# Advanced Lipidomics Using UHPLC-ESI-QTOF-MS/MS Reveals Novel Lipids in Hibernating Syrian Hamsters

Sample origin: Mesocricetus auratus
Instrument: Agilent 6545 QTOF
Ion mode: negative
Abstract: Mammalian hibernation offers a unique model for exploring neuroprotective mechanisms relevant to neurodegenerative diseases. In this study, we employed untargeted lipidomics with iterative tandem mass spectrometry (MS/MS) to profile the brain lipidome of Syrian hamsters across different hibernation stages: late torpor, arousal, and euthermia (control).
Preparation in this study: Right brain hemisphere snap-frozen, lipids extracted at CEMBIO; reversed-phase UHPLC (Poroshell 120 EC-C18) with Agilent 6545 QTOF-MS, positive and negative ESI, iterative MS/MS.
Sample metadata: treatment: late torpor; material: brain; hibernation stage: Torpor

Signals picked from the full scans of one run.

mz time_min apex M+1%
534.281 2.68 3.5e3 25
419.316 2.68 3.5e3 37
616.284 2.68 1.9e3 35
586.291 2.68 1.5e3 33
369.263 2.68 1.3e3 -
607.360 2.68 1.2e3 51
500.275 2.68 1.0e3 -
449.325 2.69 6.1e3 34
327.253 2.69 1.0e3 -
698.285 2.69 9.8e2 -
582.279 2.69 9.7e2 -
301.265 2.70 1.0e3 -
389.299 2.71 1.5e3 -
431.304 2.71 1.3e3 -
405.286 2.71 1.1e3 -
354.301 2.72 2.5e3 30
528.309 2.73 1.7e3 31
390.267 2.74 7.7e3 23
353.269 2.74 1.3e3 -
325.274 2.76 3.1e3 35
662.365 2.76 3.0e3 36
399.270 2.76 2.6e3 -
369.300 2.76 2.2e3 -
744.367 2.76 1.2e3 42
407.257 2.77 2.1e3 23
729.383 2.77 1.8e3 57
587.335 2.77 1.5e3 49
120.039 2.77 1.1e3 -
602.307 2.77 5.6e3 28
515.321 2.77 2.5e3 35
684.311 2.77 1.6e3 39
532.311 2.77 1.4e3 39
616.323 2.78 5.2e3 33
698.328 2.78 1.6e3 49
697.357 2.78 1.4e3 56
468.301 2.78 1.4e3 -
433.293 2.78 1.1e3 -
780.329 2.78 1.0e3 33
491.337 2.79 3.2e3 31
431.314 2.79 1.6e3 25
382.295 2.79 1.4e3 -
437.268 2.79 1.1e3 -
638.366 2.79 1.1e3 49
305.248 2.80 1.8e3 28
493.352 2.80 1.5e3 36
621.375 2.80 1.2e3 -
416.299 2.81 1.5e3 -
407.315 2.81 9.6e2 -
640.346 2.82 5.7e3 29
608.321 2.82 3.1e3 31
413.292 2.82 1.1e3 -
630.302 2.82 1.4e3 43
323.259 2.83 3.4e3 22
489.277 2.83 1.4e3 28
681.324 2.83 1.1e3 35
401.301 2.84 5.7e3 22
433.331 2.84 3.1e3 28
349.235 2.84 1.8e3 -
506.289 2.84 1.3e3 46
728.377 2.84 1.0e3 -
560.297 2.85 4.2e3 34
642.299 2.85 2.6e3 33
620.357 2.85 1.7e3 -
714.516 2.85 1.2e3 44
564.331 2.85 1.1e3 -
724.304 2.86 9.7e2 40
621.341 2.87 2.4e3 47
423.311 2.88 4.9e3 -
546.281 2.88 3.1e3 28
628.284 2.88 1.3e3 37
111.004 2.89 2.3e3 -
433.272 2.90 3.0e3 31
329.248 2.90 2.9e3 28
389.293 2.90 1.4e3 -
655.421 2.90 1.2e3 -
387.282 2.90 1.0e3 -
341.305 2.92 3.6e3 25
602.346 2.92 1.9e3 43
678.434 2.92 1.0e3 42
340.285 2.92 1.5e3 -
534.319 2.93 5.0e3 28
525.353 2.94 2.8e3 35
101.967 2.94 2.3e3 -
370.296 2.94 1.7e3 -
413.299 2.95 1.0e3 33
576.367 2.96 4.5e3 39
415.320 2.96 4.2e3 29
622.371 2.96 2.3e3 50
375.275 2.96 1.7e3 -
371.291 2.96 1.2e3 -
548.335 2.97 6.2e3 36
417.330 2.97 2.1e3 -
269.212 2.97 1.7e3 -
424.314 2.97 1.5e3 -
545.368 2.97 1.3e3 43
135.030 2.97 1.1e3 -
718.428 2.98 9.6e2 45
433.321 2.99 2.2e3 -
408.312 3.00 1.8e3 28
508.304 3.00 1.5e3 33
725.389 3.00 1.2e3 66
507.334 3.01 1.0e3 -
313.273 3.02 1.6e3 -
680.388 3.02 1.2e3 -
417.289 3.02 9.6e2 -
417.325 3.02 1.6e3 -
692.449 3.02 1.3e3 53
634.371 3.02 1.2e3 43
504.309 3.02 9.5e2 -
636.352 3.03 2.9e3 36
522.319 3.03 2.5e3 37
389.303 3.04 2.7e3 26
407.316 3.04 1.6e3 -
151.026 3.04 1.4e3 -
518.291 3.04 1.1e3 -
450.320 3.04 1.1e3 -
436.283 3.06 5.2e3 34
451.283 3.06 3.0e3 30
661.525 3.06 2.1e3 -
676.544 3.06 1.2e3 52
395.264 3.06 1.1e3 -
541.233 3.06 1.0e3 -
353.215 3.07 8.0e3 23
533.455 3.07 6.2e3 31
1176.234 3.07 5.5e3 40
674.367 3.07 4.8e3 42
501.242 3.07 4.7e3 27
615.457 3.07 4.0e3 41
564.330 3.07 4.0e3 36
663.522 3.07 3.4e3 52
697.460 3.07 3.1e3 37
417.332 3.07 2.3e3 -
377.228 3.07 2.0e3 -
321.241 3.07 1.8e3 -
363.230 3.07 1.8e3 -
779.464 3.07 1.7e3 64
459.231 3.07 1.4e3 -
393.267 3.07 1.1e3 -
586.313 3.07 9.6e2 -
578.346 3.07 4.2e3 38
481.401 3.07 3.4e3 36
433.331 3.07 3.1e3 35
255.870 3.07 2.7e3 -
401.305 3.07 2.6e3 27
485.347 3.07 2.1e3 36
351.220 3.07 2.0e3 27
594.485 3.07 1.3e3 53
696.349 3.07 9.9e2 59
525.343 3.08 2.1e3 35
340.207 3.08 2.0e3 -
567.330 3.08 1.9e3 27
356.214 3.08 1.3e3 -
616.363 3.08 1.1e3 53
583.245 3.09 2.7e3 26
675.541 3.09 2.5e3 -
571.494 3.09 2.1e3 43
576.366 3.09 1.8e3 -
562.351 3.09 1.6e3 36
551.358 3.09 1.4e3 58
353.305 3.09 1.1e3 -
662.528 3.09 1.1e3 -
581.347 3.10 1.7e3 36
665.246 3.10 9.9e2 -
375.275 3.11 4.6e3 28
562.316 3.11 9.8e2 -
535.305 3.11 9.5e2 -
545.369 3.12 3.6e3 -
549.323 3.13 1.1e3 -
295.263 3.14 1.1e3 -
305.248 3.15 6.9e3 23
548.336 3.15 1.6e3 -
555.515 3.15 1.4e3 -
763.403 3.16 2.4e3 53
554.515 3.16 2.2e3 -
298.274 3.17 4.7e3 -
636.351 3.17 3.5e3 31
477.298 3.17 3.1e3 -
668.377 3.17 1.0e3 -
429.320 3.17 1.4e3 -
441.321 3.17 1.4e3 44
650.367 3.18 4.1e3 36
382.296 3.18 2.8e3 -
372.283 3.18 1.7e3 -
537.342 3.18 1.3e3 38
293.247 3.18 1.2e3 -
669.379 3.18 1.0e3 -
365.267 3.18 9.7e2 -
652.384 3.18 9.7e2 53
102.974 3.18 9.5e2 -
533.286 3.19 1.9e3 45
457.317 3.19 1.6e3 -
531.352 3.19 1.3e3 37
615.288 3.19 1.0e3 36
638.368 3.19 9.7e2 53
487.326 3.20 1.2e3 44
453.320 3.20 1.0e3 48
525.343 3.21 4.5e3 31
462.298 3.21 3.6e3 34
573.362 3.21 1.5e3 44
571.349 3.21 1.4e3 -
543.353 3.22 2.7e3 30
559.348 3.22 2.6e3 38
580.530 3.22 1.5e3 -
581.532 3.22 1.1e3 -
408.919 3.22 1.0e3 -
604.361 3.22 2.1e3 39
513.346 3.23 1.1e3 -
902.503 3.23 1.0e3 -
731.583 3.23 9.9e2 55
590.381 3.23 9.5e2 -
551.358 3.24 3.8e3 34
501.343 3.24 2.6e3 30
499.363 3.24 2.5e3 34
597.362 3.24 1.2e3 -
582.377 3.25 2.1e3 -
471.250 3.25 1.1e3 -
713.571 3.25 9.8e2 -
282.960 3.25 9.6e2 -
689.538 3.26 4.8e3 48
701.557 3.26 3.5e3 67
377.236 3.26 3.1e3 27
366.226 3.26 2.2e3 24
403.245 3.26 1.8e3 -
608.360 3.26 1.5e3 -
620.500 3.26 1.5e3 45
567.250 3.26 1.4e3 36
576.331 3.26 1.3e3 -
913.496 3.26 1.0e3 -
667.489 3.27 6.1e3 41
507.416 3.27 3.7e3 38
749.492 3.27 3.5e3 44
389.245 3.27 3.1e3 21
687.541 3.27 3.1e3 50
347.257 3.27 2.4e3 30
831.495 3.27 2.2e3 56
279.568 3.27 1.8e3 -
321.240 3.27 1.3e3 -
483.210 3.27 1.1e3 -
388.249 3.27 1.0e3 -
527.257 3.27 6.0e3 29
1202.249 3.27 5.3e3 37
609.260 3.27 3.1e3 -
606.376 3.27 1.9e3 47
485.247 3.27 1.8e3 35
282.158 3.27 1.2e3 -
419.285 3.27 1.2e3 36
914.502 3.27 9.9e2 -
391.252 3.27 9.6e2 -
594.341 3.28 1.2e3 -
280.982 3.28 9.9e2 -
393.252 3.28 9.8e2 -
477.298 3.29 2.7e3 42
527.358 3.29 2.7e3 42
463.326 3.29 1.2e3 -
580.326 3.29 1.0e3 -
884.493 3.29 9.9e2 -
563.335 3.30 1.3e3 -
691.261 3.30 1.3e3 -
475.342 3.31 3.8e3 28
697.577 3.31 1.1e3 -
606.546 3.32 8.0e3 59
413.304 3.32 1.6e3 -
149.978 3.32 1.3e3 -
489.321 3.32 1.2e3 -
965.522 3.32 9.8e2 -
491.335 3.33 4.3e3 31
577.354 3.34 1.0e3 53
185.154 3.34 9.6e2 -
480.311 3.35 5.9e3 29
324.291 3.35 5.6e3 24
520.310 3.35 1.2e3 -
585.364 3.36 1.7e3 42
367.284 3.36 9.5e2 -
503.319 3.37 1.7e3 -
415.319 3.37 1.2e3 -
524.431 3.37 1.5e3 48
608.391 3.37 1.3e3 50
666.396 3.37 1.2e3 -
601.352 3.38 1.4e3 42
698.419 3.38 9.9e2 -
590.350 3.38 9.7e2 -
541.373 3.38 9.6e2 -
611.525 3.39 7.6e3 40
585.509 3.39 5.6e3 41
613.540 3.39 5.1e3 36
397.274 3.39 2.8e3 -
395.279 3.39 2.3e3 -
423.271 3.39 1.6e3 31
680.414 3.39 1.3e3 36
374.275 3.39 1.1e3 -
396.279 3.39 1.0e3 -
525.379 3.39 1.0e3 49
375.272 3.40 4.1e3 31
441.278 3.40 1.6e3 -
546.319 3.41 3.9e3 35
401.301 3.41 3.8e3 25
599.525 3.41 2.4e3 45
404.275 3.41 1.0e3 -
564.330 3.42 3.0e3 43
566.345 3.42 1.4e3 -
552.330 3.42 1.3e3 -
596.356 3.42 5.9e3 33
338.268 3.42 2.1e3 -
646.333 3.43 1.3e3 37
664.380 3.44 4.2e3 30
746.383 3.44 1.9e3 30
413.292 3.45 4.4e3 28
395.314 3.45 2.4e3 39
684.388 3.45 9.9e2 52
578.346 3.46 2.9e3 44
752.333 3.46 1.5e3 -
634.371 3.46 1.4e3 38
886.508 3.46 1.1e3 -
353.270 3.46 1.0e3 -
534.327 3.47 5.7e3 37
610.371 3.47 4.1e3 37
670.330 3.47 3.3e3 34
516.339 3.47 2.8e3 -
560.335 3.47 2.2e3 46
447.311 3.47 1.8e3 25
585.328 3.47 1.3e3 -
614.323 3.47 9.5e2 -
588.327 3.47 5.4e3 33
521.276 3.47 1.3e3 -
509.308 3.47 1.2e3 37
553.335 3.47 1.2e3 48
660.350 3.47 9.8e2 -
431.315 3.48 3.0e3 -
403.317 3.50 1.9e3 -
611.525 3.51 1.8e3 49
615.366 3.52 2.4e3 41
698.404 3.52 1.8e3 42
440.285 3.52 1.3e3 -
327.289 3.52 1.2e3 -
471.278 3.52 1.2e3 -
585.509 3.52 6.4e3 40
391.232 3.52 5.5e3 22
422.274 3.52 3.9e3 -
340.203 3.52 2.0e3 -
355.283 3.52 1.8e3 -
808.321 3.52 1.7e3 34
449.258 3.52 1.6e3 -
687.538 3.52 1.4e3 45
329.269 3.52 1.1e3 -
410.245 3.52 1.1e3 -
395.278 3.53 7.2e3 -
644.315 3.53 5.8e3 36
707.545 3.53 4.5e3 38
413.233 3.53 4.4e3 26
319.230 3.53 4.2e3 20
396.279 3.53 3.9e3 -
374.275 3.53 3.8e3 -
325.274 3.53 3.7e3 26
726.318 3.53 2.9e3 31
326.187 3.53 2.7e3 -
667.533 3.53 2.6e3 34
441.277 3.53 2.5e3 -
355.266 3.53 2.0e3 -
351.252 3.53 1.9e3 -
394.282 3.53 1.8e3 -
659.545 3.53 1.6e3 47
614.544 3.53 1.5e3 29
411.239 3.53 1.4e3 -
421.277 3.53 1.3e3 -
487.325 3.53 1.2e3 -
502.291 3.53 1.2e3 -
963.507 3.53 1.1e3 55
706.547 3.53 1.0e3 -
297.152 3.54 2.5e3 -
666.297 3.54 1.2e3 33
527.358 3.55 5.1e3 27
409.242 3.55 3.7e3 -
608.392 3.55 1.8e3 51
530.333 3.55 1.8e3 42
503.313 3.55 1.4e3 -
538.447 3.55 1.3e3 50
553.352 3.55 1.3e3 -
531.268 3.55 1.1e3 -
588.314 3.55 1.1e3 -
803.436 3.55 9.7e2 -
996.010 3.56 5.0e3 -
613.540 3.56 4.3e3 -
799.475 3.56 1.1e3 78
435.287 3.57 3.9e3 27
475.342 3.57 8.0e3 35
353.305 3.57 9.8e2 -
417.322 3.58 2.2e3 -
451.335 3.59 2.0e3 37
485.347 3.59 1.3e3 -
373.307 3.60 6.1e3 23
511.357 3.60 5.4e3 -
372.311 3.60 1.3e3 -
945.498 3.61 1.1e3 44
410.327 3.61 1.1e3 -
534.321 3.62 1.0e3 -
510.351 3.62 9.7e2 -
670.331 3.62 9.7e2 -
477.357 3.63 3.1e3 36
468.282 3.63 2.2e3 -
588.327 3.63 1.7e3 42
